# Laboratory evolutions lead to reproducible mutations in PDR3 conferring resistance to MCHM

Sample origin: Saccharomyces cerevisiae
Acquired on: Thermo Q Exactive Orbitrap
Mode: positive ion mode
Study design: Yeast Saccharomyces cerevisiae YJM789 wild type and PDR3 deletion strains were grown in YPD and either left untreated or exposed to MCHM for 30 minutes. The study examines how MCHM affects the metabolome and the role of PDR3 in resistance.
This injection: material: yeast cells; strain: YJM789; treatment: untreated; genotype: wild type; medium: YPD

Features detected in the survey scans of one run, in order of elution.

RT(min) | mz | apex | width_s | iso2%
3.03 | 133.521 | 1.1e5 | 6 | -
3.05 | 91.505 | 1.6e6 | 12 | -
3.05 | 133.033 | 1.1e6 | 14 | -
3.05 | 256.645 | 7.5e5 | 3 | -
3.05 | 549.247 | 4.6e5 | 4 | -
3.05 | 454.414 | 2.4e5 | 3 | -
3.05 | 193.930 | 2.2e5 | 21 | -
3.05 | 174.954 | 2.2e5 | 22 | -
3.05 | 278.196 | 1.3e5 | 4 | -
3.06 | 254.817 | 3.4e5 | 4 | -
3.06 | 123.081 | 1.8e5 | 10 | -
3.06 | 61.043 | 1.3e5 | 6 | -
3.07 | 405.727 | 1.4e6 | 3 | -
3.07 | 91.006 | 5.1e5 | 3 | -
3.07 | 92.504 | 3.3e5 | 4 | -
3.07 | 60.082 | 1.7e5 | 10 | -
3.07 | 145.035 | 1.6e5 | 7 | -
3.07 | 218.975 | 1.3e5 | 6 | -
3.09 | 395.855 | 7.7e5 | 3 | -
3.09 | 491.547 | 5.8e5 | 4 | -
3.09 | 131.527 | 2.1e5 | 6 | -
3.09 | 130.509 | 1.8e5 | 13 | -
3.10 | 112.022 | 1.3e6 | 5 | -
3.10 | 134.032 | 7.8e5 | 4 | -
3.10 | 277.974 | 7.1e5 | 6 | -
3.10 | 98.962 | 6.7e5 | 5 | -
3.10 | 199.015 | 6.5e5 | 4 | -
3.10 | 114.519 | 3.7e5 | 4 | -
3.10 | 238.953 | 3.7e5 | 6 | -
3.10 | 169.484 | 3.6e5 | 6 | -
3.10 | 236.948 | 3.4e5 | 6 | -
3.10 | 175.014 | 3.3e5 | 4 | -
3.10 | 101.509 | 3.1e5 | 5 | -
3.10 | 139.496 | 3.0e5 | 5 | -
3.10 | 174.957 | 2.8e5 | 4 | -
3.10 | 279.970 | 2.5e5 | 6 | -
3.11 | 143.959 | 1.9e6 | 5 | -
3.11 | 134.530 | 1.8e6 | 4 | -
3.11 | 69.994 | 1.5e6 | 5 | -
3.11 | 121.024 | 1.5e6 | 4 | -
3.11 | 91.009 | 1.4e6 | 4 | -
3.11 | 92.504 | 1.4e6 | 3 | -
3.11 | 182.023 | 1.4e6 | 5 | -
3.11 | 112.517 | 1.3e6 | 5 | -
3.11 | 157.989 | 1.3e6 | 4 | -
3.11 | 207.018 | 1.3e6 | 5 | -
3.11 | 113.519 | 1.2e6 | 4 | -
3.11 | 152.047 | 1.1e6 | 5 | -
3.11 | 236.957 | 1.0e6 | 6 | -
3.11 | 200.013 | 1.0e6 | 5 | -
3.11 | 160.984 | 9.5e5 | 4 | -
3.11 | 142.991 | 8.4e5 | 5 | -
3.11 | 227.010 | 7.9e5 | 4 | -
3.11 | 145.955 | 7.9e5 | 4 | -
3.11 | 117.960 | 7.1e5 | 5 | -
3.11 | 230.005 | 7.0e5 | 5 | -
3.11 | 92.007 | 6.8e5 | 4 | -
3.11 | 302.921 | 6.4e5 | 4 | -
3.11 | 143.981 | 6.4e5 | 4 | -
3.11 | 334.912 | 6.4e5 | 4 | -
3.11 | 187.981 | 6.1e5 | 5 | -
3.11 | 184.018 | 6.1e5 | 5 | -
3.11 | 501.577 | 6.1e5 | 4 | -
3.11 | 207.477 | 5.9e5 | 6 | -
3.11 | 70.992 | 5.5e5 | 5 | -
3.11 | 120.524 | 5.4e5 | 4 | -
3.11 | 153.045 | 5.2e5 | 5 | -
3.11 | 410.522 | 5.1e5 | 4 | -
3.11 | 331.914 | 5.1e5 | 6 | -
3.11 | 108.518 | 5.0e5 | 4 | -
3.11 | 209.013 | 5.0e5 | 5 | -
3.11 | 203.992 | 4.5e5 | 4 | -
3.11 | 100.957 | 4.0e5 | 3 | -
3.11 | 266.968 | 4.0e5 | 6 | -
3.11 | 154.501 | 4.0e5 | 6 | -
3.11 | 61.039 | 3.6e5 | 8 | -
3.11 | 171.978 | 3.4e5 | 3 | -
3.11 | 306.892 | 3.4e5 | 6 | -
3.11 | 314.944 | 3.3e5 | 4 | -
3.11 | 140.986 | 3.3e5 | 3 | -
3.11 | 165.991 | 3.1e5 | 2 | -
3.11 | 125.973 | 2.9e5 | 3 | -
3.11 | 118.028 | 2.9e5 | 3 | -
3.11 | 245.018 | 2.7e5 | 3 | -
3.11 | 166.999 | 2.6e5 | 3 | -
3.11 | 278.897 | 2.6e5 | 3 | -
3.11 | 160.009 | 2.5e5 | 4 | -
3.11 | 112.014 | 2.4e5 | 5 | -
3.11 | 122.023 | 2.4e5 | 3 | -
3.11 | 159.987 | 2.0e5 | 3 | -
3.11 | 155.499 | 1.9e5 | 5 | -
3.11 | 90.092 | 1.9e5 | 16 | -
3.11 | 243.102 | 1.7e5 | 14 | -
3.11 | 211.004 | 1.6e5 | 16 | -
3.13 | 73.532 | 1.7e6 | 3 | -
3.13 | 89.009 | 1.4e6 | 6 | -
3.13 | 98.014 | 1.4e6 | 4 | -
3.13 | 332.911 | 5.2e5 | 6 | -
3.13 | 491.881 | 5.1e5 | 3 | -
3.13 | 119.025 | 5.0e5 | 6 | -
